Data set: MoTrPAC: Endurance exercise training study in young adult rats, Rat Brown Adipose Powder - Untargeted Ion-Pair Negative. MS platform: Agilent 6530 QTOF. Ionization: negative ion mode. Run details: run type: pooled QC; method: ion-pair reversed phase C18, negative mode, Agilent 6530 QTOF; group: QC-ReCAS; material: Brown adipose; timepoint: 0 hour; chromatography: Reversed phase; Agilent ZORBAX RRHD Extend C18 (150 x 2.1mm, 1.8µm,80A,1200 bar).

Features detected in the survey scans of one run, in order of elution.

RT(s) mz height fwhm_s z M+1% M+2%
351 131.945 2.7e3 5 - - -
351 171.945 2.4e3 7 - - -
351 201.957 2.3e3 25 - - -
351 131.928 1.7e3 6 - - -
352 102.977 5.4e3 8 - - -
352 119.036 4.5e3 6 - - -
352 303.954 2.3e3 6 - - -
352 161.943 1.8e3 9 - - -
353 103.922 2.1e3 5 - - -
353 391.970 1.9e3 5 - - -
353 263.937 1.7e3 4 - - -
354 500.126 3.2e3 4 - - -
354 362.291 2.7e3 4 - - -
354 321.964 1.9e3 6 - - -
355 632.205 5.6e3 5 1 25 -
355 228.946 2.7e3 9 - - -
355 290.946 2.5e3 8 - - -
355 396.116 2.1e3 7 - - -
355 408.026 1.9e3 6 - - -
356 129.021 6.7e3 8 - - -
356 316.036 5.1e3 5 - - -
356 406.078 4.7e3 4 - - -
356 401.059 4.4e3 5 - - -
356 383.048 3.7e3 5 - - -
356 483.982 3.5e3 5 - - -
356 196.896 3.5e3 9 - - -
356 419.965 3.3e3 4 - - -
356 419.068 2.9e3 4 - - -
357 582.069 6.8e3 6 - - -
357 541.791 6.4e3 3 - - -
357 443.814 6.0e3 4 - - -
357 87.010 5.2e3 7 - - -
357 759.726 4.6e3 6 - - -
357 730.183 4.2e3 4 - - -
357 888.634 3.4e3 3 - - -
357 680.046 3.0e3 6 - - -
357 163.026 2.6e3 6 - - -
357 178.886 1.7e3 7 - - -
358 346.297 6.6e3 6 - - -
358 842.737 5.1e3 6 - - -
